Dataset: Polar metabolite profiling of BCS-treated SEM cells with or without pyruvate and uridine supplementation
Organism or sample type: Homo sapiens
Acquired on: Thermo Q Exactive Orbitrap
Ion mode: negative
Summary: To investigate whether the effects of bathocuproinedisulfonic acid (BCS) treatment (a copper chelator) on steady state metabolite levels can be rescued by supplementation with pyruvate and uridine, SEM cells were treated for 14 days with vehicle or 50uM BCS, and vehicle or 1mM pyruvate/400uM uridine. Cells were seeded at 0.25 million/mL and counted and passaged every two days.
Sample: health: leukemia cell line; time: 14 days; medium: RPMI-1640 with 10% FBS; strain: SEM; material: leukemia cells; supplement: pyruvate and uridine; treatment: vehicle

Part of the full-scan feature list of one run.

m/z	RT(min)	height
220.944	18.48	1.1e5
180.932	18.48	1.0e5
766.687	18.48	8.2e4
672.729	18.48	5.7e4
474.806	18.48	5.5e4
366.844	18.50	6.5e5
326.852	18.50	9.8e5
554.755	18.50	1.7e5
660.720	18.50	1.1e5
594.747	18.50	8.7e4
782.660	18.50	6.8e4
488.782	18.52	2.2e5
570.729	18.53	1.1e5
161.957	18.53	1.1e5
676.697	18.53	8.0e4
610.724	18.53	6.2e4
440.803	18.53	5.9e4
342.883	18.53	5.7e4
448.790	18.55	3.9e5
692.670	18.55	5.9e4
342.826	18.56	7.8e5
382.818	18.56	4.9e5
464.764	18.56	3.1e5
504.756	18.56	2.0e5
156.952	18.56	1.5e5
200.942	18.56	1.3e5
221.891	18.56	8.7e4
302.890	18.56	7.5e4
304.870	18.56	6.7e4
506.754	18.56	5.7e4
586.702	18.58	1.1e5
194.908	18.58	2.1e5
520.729	18.58	1.3e5
180.952	18.58	1.0e5
724.617	18.58	6.1e4
522.727	18.58	5.6e4
708.643	18.58	5.3e4
276.854	18.60	1.3e6
398.792	18.60	3.5e5
602.676	18.60	1.1e5
222.885	18.61	5.3e5
480.737	18.61	3.0e5
320.844	18.61	1.2e5
278.852	18.63	2.5e5
162.948	18.63	1.3e5
97.984	18.63	8.7e4
119.002	18.63	6.6e4
177.931	18.63	6.5e4
482.735	18.65	1.0e5
580.695	18.65	5.9e4
154.915	18.66	1.1e6
139.976	18.66	9.9e5
358.800	18.66	6.4e5
416.764	18.66	1.2e5
536.703	18.66	1.0e5
618.652	18.66	8.6e4
141.974	18.66	8.1e4
237.864	18.66	7.1e4
458.756	18.66	5.9e4
95.986	18.68	1.2e6
198.905	18.68	1.1e6
238.859	18.68	6.7e5
414.766	18.68	2.9e5
156.914	18.68	1.5e5
74.968	18.68	1.4e5
596.668	18.68	6.9e4
620.650	18.68	6.0e4
196.926	18.68	5.4e4
496.711	18.70	2.4e5
338.816	18.70	7.8e4
552.677	18.70	7.3e4
118.958	18.71	4.2e5
114.980	18.71	7.0e4
216.916	18.71	5.9e4
117.963	18.71	5.8e4
292.827	18.74	7.5e5
374.773	18.74	4.0e5
336.818	18.74	2.5e5
376.771	18.74	1.4e5
512.685	18.74	1.4e5
498.709	18.74	1.2e5
436.773	18.74	8.5e4
514.683	18.74	7.4e4
634.626	18.74	7.1e4
432.738	18.74	6.6e4
474.729	18.74	6.3e4
430.740	18.76	1.5e5
172.917	18.76	6.2e4
100.965	18.76	5.7e4
118.964	18.76	5.4e4
115.076	18.87	7.8e5
87.045	18.87	3.7e5
99.009	18.89	2.4e5
244.906	18.89	1.1e5
112.988	18.89	6.4e4
162.960	18.94	2.8e5
244.906	18.94	2.7e5
310.877	18.94	1.3e5
366.844	18.94	9.2e4
504.756	18.94	6.2e4
116.928	18.97	1.8e5
244.906	19.04	3.9e5
228.932	19.04	3.2e5
310.878	19.04	3.1e5
350.870	19.04	2.1e5
326.852	19.04	1.9e5
366.845	19.04	1.6e5
432.816	19.04	1.4e5
448.790	19.04	9.0e4
472.809	19.04	7.3e4
488.782	19.04	5.9e4
115.076	19.05	6.9e5
112.988	19.05	6.1e4
87.045	19.15	3.1e5
162.960	19.18	9.2e5
228.932	19.18	6.2e5
244.906	19.18	4.0e5
310.878	19.18	2.8e5
294.904	19.18	2.6e5
350.870	19.18	2.0e5
416.842	19.18	1.6e5
432.816	19.18	1.1e5
456.834	19.18	9.2e4
472.808	19.18	6.2e4
400.868	19.26	7.0e4
115.076	19.36	6.7e5
80.965	19.36	3.0e5
121.029	19.39	6.0e5
121.029	19.46	5.5e5
93.019	19.54	6.5e4
87.045	19.57	3.2e5
115.076	19.60	6.9e5
121.029	19.65	6.2e5
115.040	19.65	2.1e5
99.009	19.67	2.5e5
121.029	19.86	6.5e5
